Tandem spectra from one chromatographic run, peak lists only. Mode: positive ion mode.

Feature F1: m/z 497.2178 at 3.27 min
- Vs [> 50 %]: 151.0378
- S [20–50 %]: 153.0550; 313.0884; 185.0812; 169.0508; 295.0841; 289.1390; 337.1009
- M [5–20 %]: 152.0394; 125.0611; 299.1171; 95.0153; 314.0950; 465.2343; 205.1020; 301.1458; 327.0962; 494.2843; 227.0878; 327.1429; 296.1194; 418.6557; 125.0249; 211.0624; 223.0977; 299.1687; 110.0372; 203.0664

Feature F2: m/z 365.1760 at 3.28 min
- Vs [> 50 %]: 363.1784; 347.1089; 149.0947; 195.0996; 161.0583; 111.0804; 205.0963; 185.1165; 266.0829; 243.1051; 327.2377
- S [20–50 %]: 235.0999; 241.0974; 242.1111; 269.0749; 345.1263; 148.0671; 157.0840; 221.1264; 229.0813; 313.1949; 143.0659; 149.0534; 151.0969; 171.0958; 196.1028; 250.1331; 291.1498

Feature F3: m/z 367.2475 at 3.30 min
- Vs [> 50 %]: 365.1344
- S [20–50 %]: 251.1245
- M [5–20 %]: 365.1917; 309.1644; 167.0716; 195.0958
- W [≤ 5 %]: 291.1528; 285.1682; 353.1316; 190.0774; 321.1077; 293.1349; 233.1528; 252.1358; 307.1510; 281.1281; 187.0718; 347.1773; 226.1162; 356.1456; 349.1574; 224.0985; 249.1466; 273.1076; 333.1647; 349.1973; 100.9900; 183.1223

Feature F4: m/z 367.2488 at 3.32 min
- Vs [> 50 %]: 365.1332
- S [20–50 %]: 251.1256
- M [5–20 %]: 309.1670; 365.1953; 167.0691; 311.1711; 310.1646; 206.0739; 252.1231; 202.0757
- W [≤ 5 %]: 205.0933; 350.2048; 291.1526; 175.8246; 191.0784; 279.0737; 188.1253; 329.2100; 222.1207; 280.1542; 133.0641; 271.1660; 293.1317; 335.1834; 347.2235; 133.1031; 171.0957; 211.0642

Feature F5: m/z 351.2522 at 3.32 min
- Vs [> 50 %]: 333.1984; 349.1680; 349.1999; 195.0970; 287.2063; 295.1244; 119.0251; 235.0956; 139.1103; 179.1088; 229.9640
- S [20–50 %]: 153.0533; 161.0582; 243.0584; 93.8772; 168.1310; 209.9190; 289.1335; 117.0659; 187.1394; 213.0416; 256.0921; 279.0922; 299.1787; 315.1221; 149.0630; 167.0721; 232.1702

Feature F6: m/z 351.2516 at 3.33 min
- Vs [> 50 %]: 349.1942; 313.1102
- S [20–50 %]: 163.0755; 105.0317; 151.0357; 297.0642; 106.0693; 123.0409; 127.0067; 221.0760; 265.1560; 301.1871; 177.0554; 184.0814; 235.0907; 293.1706; 151.0944; 160.1160; 139.0822; 192.0782; 293.1384; 315.1928; 109.0695; 124.0840; 169.0552; 197.1203; 234.0614; 255.2116

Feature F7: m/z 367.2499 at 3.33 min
- Vs [> 50 %]: 365.1367
- S [20–50 %]: 365.1944; 251.1267
- M [5–20 %]: 309.1620; 293.1357; 208.1048; 209.1190; 185.1125
- W [≤ 5 %]: 307.1546; 234.1283; 281.1569; 184.1516; 205.1218; 183.0632; 193.0880; 252.1322; 283.2209; 96.0666; 247.1673; 252.1748; 273.1439; 299.1170; 196.0888; 211.1365; 246.0745; 263.1222; 293.0870; 308.1519

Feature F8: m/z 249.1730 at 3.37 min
- Vs [> 50 %]: 208.0853; 186.0749; 117.0881; 163.0730; 180.0761; 232.0824; 149.0922; 123.0762; 206.1026; 230.0472; 242.1388; 194.1199; 207.9391; 115.0867; 106.0432; 125.0915; 200.0790; 218.1151; 110.0351; 119.0859; 169.0346; 212.0375; 115.0547; 131.9771; 191.0599; 206.1568; 231.0477; 145.0130

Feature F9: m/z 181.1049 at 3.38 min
- Vs [> 50 %]: 105.0329
- M [5–20 %]: 163.0763; 123.0435; 106.0379; 135.0785
- W [≤ 5 %]: 153.0567; 151.0543; 118.0338; 163.9934; 139.0681; 91.0535; 125.1071; 113.9633; 119.0512; 165.0568; 123.1093; 145.1231; 97.9720; 135.1155; 159.0687; 123.0795; 129.0177; 133.0642; 147.0442; 164.9904; 179.0664; 179.1089; 163.1323

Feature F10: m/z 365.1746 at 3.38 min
- Vs [> 50 %]: 363.1744; 291.1544
- S [20–50 %]: 249.1172; 251.1245; 127.0737; 309.1707; 245.1055; 362.2462; 363.1380; 304.0959; 283.1573; 215.0429; 327.1120; 119.0490; 164.0764; 169.9690; 277.0979; 293.2047; 345.1004; 363.2045; 217.0774; 250.1173; 258.9541; 261.0893; 345.0081; 127.9922; 174.0497; 236.1147

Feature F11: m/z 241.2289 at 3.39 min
- Vs [> 50 %]: 163.0737; 209.1533; 225.1503; 161.0936; 223.1313
- S [20–50 %]: 123.0453; 209.1151; 180.0814; 239.1300; 151.1180; 180.1001; 181.1256; 239.0847; 237.1099; 127.0717; 223.2066; 111.0782; 207.1379; 211.1316; 101.0590; 153.0929; 221.1572; 109.0682; 157.0839; 205.1588; 156.9792; 157.1138; 164.0901

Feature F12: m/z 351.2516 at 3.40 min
- Vs [> 50 %]: 235.0942; 175.0833; 173.0461; 307.1433; 333.1648; 349.1633
- S [20–50 %]: 271.0907; 349.1981; 137.1312; 121.1100; 146.0635; 101.0240; 109.0654; 289.1331; 97.0649; 109.1090; 239.1532; 268.1461; 279.0904; 296.0884; 325.1464; 167.0824; 192.0644; 199.0594; 224.0986; 274.0942; 315.1892; 99.1167

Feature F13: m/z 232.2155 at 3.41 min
- Vs [> 50 %]: 171.1366; 215.0698; 172.1412
- S [20–50 %]: 120.0794; 106.0843; 115.0519; 209.0629
- M [5–20 %]: 160.9648; 181.0350; 221.1261; 105.0051; 133.0480; 117.0914; 190.0526; 197.0504; 219.0997; 105.0362; 189.0945; 192.1221; 215.1477; 159.1163; 179.0636; 217.0884; 223.0194; 127.1124; 130.9648; 171.0255; 200.0817

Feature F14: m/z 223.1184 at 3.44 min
- Vs [> 50 %]: 133.0993; 179.1051; 205.1327
- S [20–50 %]: 117.0725; 107.0525; 119.0832; 133.0643; 202.0780; 208.1071; 131.0515; 192.0728; 97.0317; 150.0284; 151.1092; 165.1271; 179.1410; 185.1676; 189.1140; 148.0624; 200.0595; 153.0879; 163.0300; 189.0939; 201.0382; 207.1307; 105.0338; 135.0786; 163.1087

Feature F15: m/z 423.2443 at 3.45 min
- Vs [> 50 %]: 223.0941
- S [20–50 %]: 225.1079
- M [5–20 %]: 241.1026; 224.0898; 217.1415; 230.0999; 182.1579; 420.3703; 235.0817; 263.1625; 167.0322; 179.0106; 192.0701; 249.1399; 347.1535; 376.1977; 97.0611; 185.1351; 324.2045; 343.1238; 421.1628; 127.0404; 257.1626; 277.0981; 329.2140; 369.2304; 126.8903; 141.0872

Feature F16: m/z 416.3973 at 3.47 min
- Vs [> 50 %]: 300.2199; 414.2172; 261.1922; 365.1987; 98.0957; 191.0718; 382.2989; 322.1529; 222.1209; 244.1572; 260.1201; 291.1115; 308.1416
- S [20–50 %]: 120.0185; 97.0611; 123.0409; 159.0737; 253.1912; 319.0912; 362.2426; 363.2044; 364.2851; 400.3004; 187.1450; 198.0930; 373.1957; 381.1992; 399.2695

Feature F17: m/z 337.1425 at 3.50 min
- Vs [> 50 %]: 335.1846
- M [5–20 %]: 155.1042; 288.1237; 185.0836; 127.0739; 136.0809; 289.1167; 95.0870; 184.1111; 201.0956; 236.0764; 291.1453; 101.0620; 105.0341; 153.0509; 166.7957; 106.0325; 121.0816; 137.0614; 239.0642; 253.0691; 325.7885; 162.0287; 187.1150; 232.9283; 235.0358; 319.9547; 207.1056

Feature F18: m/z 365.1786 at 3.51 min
- Vs [> 50 %]: 363.1806; 211.0678; 183.1355
- S [20–50 %]: 200.1083; 265.0913; 286.1057; 307.1519; 247.0802; 125.0248; 145.1016; 195.0945; 218.0916; 293.2035; 331.1900; 171.0542; 243.0967; 250.1614; 311.2239; 155.1074; 159.0837; 183.0605; 252.1180; 271.0944; 294.1382; 123.0784; 158.0597; 166.0827; 203.0938

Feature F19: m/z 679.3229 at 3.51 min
- Vs [> 50 %]: 365.1357
- S [20–50 %]: 337.1042; 366.1399
- M [5–20 %]: 367.2101; 351.2103; 338.1099; 169.0950; 363.2086; 184.0788; 347.1533; 164.0812; 480.2555; 141.0706; 404.7505; 412.0389; 548.9800; 95.0870; 133.0865; 183.8927; 218.1650; 194.1180; 287.1829; 360.0133; 363.1718; 367.1475; 590.6133; 613.1274; 677.2833

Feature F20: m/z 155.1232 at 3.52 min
- Vs [> 50 %]: 109.1013; 95.0853
- S [20–50 %]: 119.0865; 137.0950; 127.1113; 113.0583
- M [5–20 %]: 109.0619; 93.0703; 153.1288; 91.0586; 96.0894; 101.0577; 135.1178; 153.0871; 117.0707; 138.0501; 143.0540; 102.0658; 131.0536; 110.1030; 111.0783; 112.9891; 142.9803; 99.0810; 114.9673; 117.0896; 126.0562; 138.0992

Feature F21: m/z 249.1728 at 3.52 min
- Vs [> 50 %]: 177.0633; 216.0909; 187.1150; 172.0411; 118.0727; 152.0294; 219.0557; 219.1116; 229.0827; 101.0620; 105.0684; 155.1067; 173.0623; 152.9648; 173.1695; 219.0881; 247.1250; 105.0297; 133.0963; 178.1258; 197.0868; 234.1497; 239.1134; 247.0841
- S [20–50 %]: 167.0695

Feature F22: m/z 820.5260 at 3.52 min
- Vs [> 50 %]: 119.0881; 534.8234; 97.0630; 570.3481; 228.1353; 790.4405; 802.9603; 144.1213; 451.2662; 676.3539; 720.3992; 129.1013; 161.0951; 583.3431; 217.1267; 285.1542; 476.2728; 498.8049; 171.1129; 169.0837; 813.4201; 203.0638; 662.3783; 811.3994; 143.1185; 498.3344; 499.7981; 551.5918

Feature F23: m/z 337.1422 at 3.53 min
- Vs [> 50 %]: 335.1837
- S [20–50 %]: 162.0220; 335.1469; 307.0929; 163.0182; 335.2230; 240.1197; 296.0577; 318.1765; 219.0969; 308.1080
- M [5–20 %]: 107.0874; 109.0623; 118.0727; 141.0909; 217.1033; 257.1879; 281.1536; 179.1036; 235.0541; 271.0254; 144.0139; 207.0627; 220.0898; 246.1400; 277.0979; 143.1087; 157.1014

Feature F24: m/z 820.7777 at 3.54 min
- Vs [> 50 %]: 245.1521; 719.8252; 389.1912; 399.2453; 387.2154; 245.0823; 532.8378; 371.2218; 775.3992; 143.1151; 285.1531; 293.9335; 404.2345; 809.7744; 391.2035; 479.2580; 720.3923; 246.1399; 343.1847; 490.2671; 714.6788; 769.4686; 453.1727; 571.3014; 122.0680; 139.0728; 373.1531; 425.8991

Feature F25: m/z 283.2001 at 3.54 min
- Vs [> 50 %]: 107.0492
- S [20–50 %]: 189.1262
- M [5–20 %]: 108.0526; 147.0796; 133.0653; 190.1297; 122.0658; 130.0482; 134.0729; 190.1569; 105.0320
- W [≤ 5 %]: 237.0683; 121.0643; 165.0925; 260.2065; 105.0683; 132.0544; 205.1873; 253.1897; 167.1014; 229.1326; 116.0677; 129.0660; 133.1031; 140.0310; 243.2227; 281.1841; 119.0490

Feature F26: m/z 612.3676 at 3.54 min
- Vs [> 50 %]: 283.1687
- S [20–50 %]: 307.1707; 107.0501; 379.1848
- M [5–20 %]: 133.0468; 343.1899; 284.1727; 150.0733; 115.0385; 361.1791; 373.1815; 415.2078; 241.0689; 349.1814; 301.1808; 295.1001; 131.0491; 308.1690; 201.0109; 377.1619; 463.2314; 147.0792; 380.1958; 181.0458; 305.1558; 145.0526; 433.2173; 505.7423

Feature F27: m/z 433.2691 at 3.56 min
- Vs [> 50 %]: 307.1669; 107.0495
- S [20–50 %]: 308.1718; 361.1791; 131.0487; 349.1762; 187.1105; 147.0797; 235.0946; 245.1397
- M [5–20 %]: 185.0970; 132.0554; 379.1893; 173.0596; 397.1863; 233.0749; 149.0615; 401.2140; 380.1941; 379.2482; 112.0169; 115.0398; 305.1498; 213.1200; 215.1186; 157.0641; 261.1567; 158.0797

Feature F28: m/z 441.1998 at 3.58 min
- Vs [> 50 %]: 439.2287; 438.2671; 233.0755; 206.0968; 211.0960; 425.2143; 439.2653; 286.0822; 109.1111; 142.0428; 161.0987; 291.1622; 295.0835; 245.0775
- S [20–50 %]: 333.1140; 239.1256; 241.1050; 285.1749; 339.2089; 386.1106; 389.2320; 425.1678; 91.0554; 105.0705; 197.1175; 262.0636; 283.1373; 121.0378

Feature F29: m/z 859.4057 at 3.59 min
- Vs [> 50 %]: 441.1516
- S [20–50 %]: 442.1553
- M [5–20 %]: 265.1043; 237.1549; 271.1530; 439.2363; 387.1427; 748.0507; 817.7773; 574.8475; 141.0941; 425.2738; 440.6815; 283.1473; 548.6446; 171.1154; 235.0964; 319.1870; 328.1577; 385.2370; 531.8151; 719.3961; 730.4178; 155.0844; 416.2629; 450.2657; 604.2001; 630.2393

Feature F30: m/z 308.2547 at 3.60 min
- Vs [> 50 %]: 123.0703; 122.0585; 136.0751; 293.2087
- S [20–50 %]: 205.1170; 192.1385; 207.1513; 229.0929; 179.1541; 290.2105; 179.1292; 233.1519; 240.0611; 150.0916; 217.1266; 219.1469; 152.0563; 187.0714; 193.1349; 207.0254; 163.1033; 211.1696; 214.0934; 218.0915; 225.0720; 234.0766; 297.1396; 94.8990

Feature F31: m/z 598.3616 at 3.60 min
- Vs [> 50 %]: 184.0742
- M [5–20 %]: 125.0006; 98.9848; 596.2823; 283.1581; 371.1263; 595.3362; 306.1866; 261.8189; 365.1328; 481.2787; 143.0872; 390.1213; 460.1831; 417.0420; 476.9496; 270.8256; 539.5547; 580.3326; 160.0883; 255.1099; 291.1519; 345.0855; 389.1716; 436.9538; 471.2138; 161.0602; 241.0787

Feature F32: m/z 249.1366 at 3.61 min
- Vs [> 50 %]: 97.0650; 113.0335; 153.0854; 227.1118; 247.1628; 216.1757; 109.0634; 173.0826; 148.0986; 173.0440; 176.0780; 189.1288; 135.0809; 165.0901; 213.0882; 201.0787; 227.9906; 233.1499; 239.1134; 145.0998; 191.1009; 218.1005; 224.1017
- S [20–50 %]: 247.1263

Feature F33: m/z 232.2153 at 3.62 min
- Vs [> 50 %]: 106.0852; 171.1377
- M [5–20 %]: 214.1792; 163.0731; 195.0768; 200.0706; 221.0998; 105.8811; 115.0398; 200.0482; 107.0905; 115.0548; 193.0918; 193.1172; 225.0640; 153.1272; 178.0303; 183.0659; 88.0762; 161.0987; 169.1225; 215.1752; 130.0496; 155.0597; 157.0926; 175.0731; 197.0158; 209.0501

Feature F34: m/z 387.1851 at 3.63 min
- Vs [> 50 %]: 337.1069; 339.1215; 369.1333; 351.1224
- S [20–50 %]: 307.0920; 319.0976; 234.0643; 277.0809; 305.0821; 357.1324; 207.0775; 291.0985; 370.1316; 359.1458; 189.0707; 338.1125; 191.0755; 219.0773
- M [5–20 %]: 115.0555; 352.1285; 167.0701; 233.0611; 279.0972; 195.0801; 358.1345; 203.0854; 211.1290; 252.0676

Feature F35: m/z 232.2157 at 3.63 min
- Vs [> 50 %]: 106.0853; 171.1378
- S [20–50 %]: 105.0334; 127.1121
- M [5–20 %]: 202.1261; 127.0359; 175.0754; 191.0822; 209.0589; 222.0972; 129.0381; 163.0731; 213.1144; 129.0678; 160.0658; 88.0752; 133.0345; 145.0155; 184.1247; 189.1358; 195.1366; 216.0530; 110.0707; 193.0274; 114.0441; 145.0609; 154.9731; 176.1150

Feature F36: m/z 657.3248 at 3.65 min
- Vs [> 50 %]: 181.0494; 343.1012
- M [5–20 %]: 182.0527; 199.0573; 107.0489; 344.1048; 105.0687; 339.1631; 357.1858; 321.1471; 283.0819; 177.0903; 235.0950; 157.1013; 325.0875; 297.1508; 133.0656; 191.0696; 207.1005; 477.2885; 433.1622; 263.0623; 322.1525
- W [≤ 5 %]: 419.2354; 520.4960; 183.0491; 323.1455; 579.1925

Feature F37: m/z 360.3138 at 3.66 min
- Vs [> 50 %]: 163.0747
- S [20–50 %]: 105.0343
- M [5–20 %]: 209.1532; 164.0767; 345.2316; 325.1938; 106.0361; 167.1374; 182.1095; 291.1983; 117.0423; 121.0619; 145.0680; 185.1106; 265.1852; 104.1087; 107.0874; 167.0809; 213.1142; 238.1060; 296.0953; 143.1039; 283.1808; 343.1720; 118.0813; 164.1029; 179.0742; 196.0693

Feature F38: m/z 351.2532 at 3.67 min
- Vs [> 50 %]: 349.1972
- S [20–50 %]: 349.1602; 317.2230; 165.0904
- M [5–20 %]: 207.1405; 257.1877; 148.0936; 315.1867; 164.1155; 175.1161; 186.0937; 239.0701; 127.1052; 234.8619; 255.1364; 101.9513; 123.0430; 153.1295; 204.0212; 243.1265; 276.0858; 294.1823; 103.0524; 260.1038; 273.0615; 296.0894; 307.0986; 111.0824

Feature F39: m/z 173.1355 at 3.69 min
- Vs [> 50 %]: 155.1062
- S [20–50 %]: 137.0952; 109.1000; 119.0849
- M [5–20 %]: 95.0849; 156.1106; 99.0450; 127.1100; 113.0584; 111.0804; 113.0964; 99.0842; 95.0471; 96.0894; 145.0656; 101.0588
- W [≤ 5 %]: 138.0971; 93.0699; 120.0882; 107.0442; 157.1138; 91.0535; 97.0287; 128.1092; 100.0472; 102.0454; 106.0345; 137.1289

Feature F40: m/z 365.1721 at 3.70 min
- Vs [> 50 %]: 195.0985
- S [20–50 %]: 196.1003; 278.1378
- M [5–20 %]: 155.1062; 165.0832; 181.0468; 277.1375; 363.1754; 229.0695; 237.1130; 212.1025; 247.0877; 153.0706; 208.1226; 93.0660; 109.0990; 200.0903; 207.1314; 282.0878; 363.2122; 182.0612; 243.0949; 121.0641; 168.0743; 137.0940; 197.0174; 211.1018; 225.0341

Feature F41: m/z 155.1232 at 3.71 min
- Vs [> 50 %]: 95.0853; 109.1008
- S [20–50 %]: 137.0972; 93.0693; 113.0596; 119.0862; 99.0435
- M [5–20 %]: 107.0847; 91.0517; 99.0805; 127.1106; 133.0510; 142.0584; 108.9243; 109.0637; 116.9735; 120.0873; 124.0464; 145.0575; 100.0473; 146.0688; 100.0851; 105.0053; 113.9611; 129.1194; 138.0995; 142.0784; 97.0632

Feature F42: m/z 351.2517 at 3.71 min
- Vs [> 50 %]: 349.1998
- S [20–50 %]: 263.0947; 265.0831; 333.2062; 209.0732
- M [5–20 %]: 210.1180; 315.1839; 185.0810; 349.1577; 289.1743; 171.0803; 290.1455; 305.1545; 331.2336; 196.0806; 331.1070; 179.0053; 249.0684; 250.1385; 271.0582; 278.2112; 122.0615; 139.0737; 195.0296; 251.1562; 95.0463; 155.0622; 155.1067

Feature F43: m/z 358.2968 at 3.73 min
- Vs [> 50 %]: 163.0750
- S [20–50 %]: 329.0974; 105.0335
- M [5–20 %]: 197.1537; 323.1856; 295.1859; 333.1382; 151.1457; 321.1165; 115.0547; 267.1248; 193.0797; 217.1179; 135.0762; 212.0938; 242.1635; 263.1622; 312.0170; 316.7867; 131.0923; 149.0266; 243.0244; 201.0448; 210.1064; 259.0245; 299.1788; 321.2077; 341.1597

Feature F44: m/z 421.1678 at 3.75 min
- Vs [> 50 %]: 222.0556
- M [5–20 %]: 223.0950; 223.0572; 240.0661; 419.2410; 233.0768; 225.1080; 155.0150; 241.0684; 328.0832
- W [≤ 5 %]: 323.1203; 319.0996; 257.1303; 110.0726; 137.1032; 321.0828; 228.0785; 253.1227; 319.0660; 383.2532; 105.0326; 383.1470; 91.0554; 155.0892; 181.0431; 217.0709; 219.1321; 235.0600

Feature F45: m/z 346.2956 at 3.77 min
- Vs [> 50 %]: 311.2210
- S [20–50 %]: 293.2097; 211.1691
- M [5–20 %]: 312.2237; 294.2159; 164.0781; 105.0327; 107.0832; 275.1983; 212.1723; 310.2039; 310.2382; 321.1070; 149.0954; 313.1065; 209.1514; 169.1218; 189.1312; 292.1943; 128.0597; 205.1588; 127.1112; 276.2032; 125.0915; 163.0726; 193.1585; 184.1407; 273.0649

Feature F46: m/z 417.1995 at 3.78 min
- Vs [> 50 %]: 191.0698
- S [20–50 %]: 181.0500
- M [5–20 %]: 163.0697; 192.0732; 167.0699; 235.0931; 205.0846; 195.0656; 381.2262; 148.0535; 219.1027; 263.1246; 383.2074; 233.0790; 182.0511; 209.0751; 217.0835; 264.0999; 263.0960; 379.2383; 273.1767; 123.0441; 99.0431; 185.1133; 218.0817; 115.0590; 260.1167; 125.0581

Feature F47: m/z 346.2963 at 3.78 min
- Vs [> 50 %]: 311.2213; 211.1690
- S [20–50 %]: 163.0749; 293.2109; 275.1973; 131.0865
- M [5–20 %]: 193.1570; 149.0944; 105.0331; 106.0366; 291.1651; 155.1017; 294.2159; 111.0468; 164.0748; 169.1181; 102.0899; 202.1428; 212.1719; 251.1969; 211.1403; 232.0642; 291.1854; 309.2072; 312.2281; 91.0554; 105.0713; 123.0838

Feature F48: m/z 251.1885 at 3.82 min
- Vs [> 50 %]: 249.1452
- S [20–50 %]: 107.0832; 145.1004; 235.1754; 141.0586; 176.0144; 200.0929; 220.0823; 155.1039; 190.0937; 217.1177; 175.0845; 92.0846; 126.0940; 159.0384; 203.0613; 204.0808; 221.1379; 137.0613; 149.0217; 179.0023; 182.1110; 185.0157; 185.1023; 191.0488; 192.1193; 215.1523; 219.7711

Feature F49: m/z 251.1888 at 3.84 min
- Vs [> 50 %]: 249.1422
- S [20–50 %]: 240.1071; 133.0970; 233.1466; 109.0611; 230.1085; 233.2042; 160.9824; 235.1605
- M [5–20 %]: 187.0359; 141.1247; 156.0662; 195.1043; 207.1426; 217.1616; 217.2202; 249.2121; 116.9990; 105.0306

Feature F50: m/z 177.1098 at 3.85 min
- Vs [> 50 %]: 105.0330
- S [20–50 %]: 175.1455; 123.0430
- M [5–20 %]: 106.0379; 124.0507; 170.0451; 119.0849; 129.0228; 147.0338; 173.0437; 152.0790; 92.0579; 97.9699; 143.0704; 165.0452; 91.0534; 107.0502; 103.0745; 135.9440; 129.0695; 103.0523; 115.0226

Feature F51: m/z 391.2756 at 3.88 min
- Vs [> 50 %]: 373.2213
- S [20–50 %]: 245.1369; 374.2252
- M [5–20 %]: 231.1236; 213.1113; 355.2118; 157.0833; 389.1932; 227.1278; 217.1450; 375.2317; 203.1268; 169.1212; 149.0953; 125.0945
- W [≤ 5 %]: 356.2123; 281.1705; 218.1459; 122.0240; 214.1077; 199.1323; 246.1420; 195.1004; 228.1292; 171.1052; 217.0780; 105.0346; 165.1332

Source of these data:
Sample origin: Homo sapiens
MS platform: maXis
Material: skin swab
Data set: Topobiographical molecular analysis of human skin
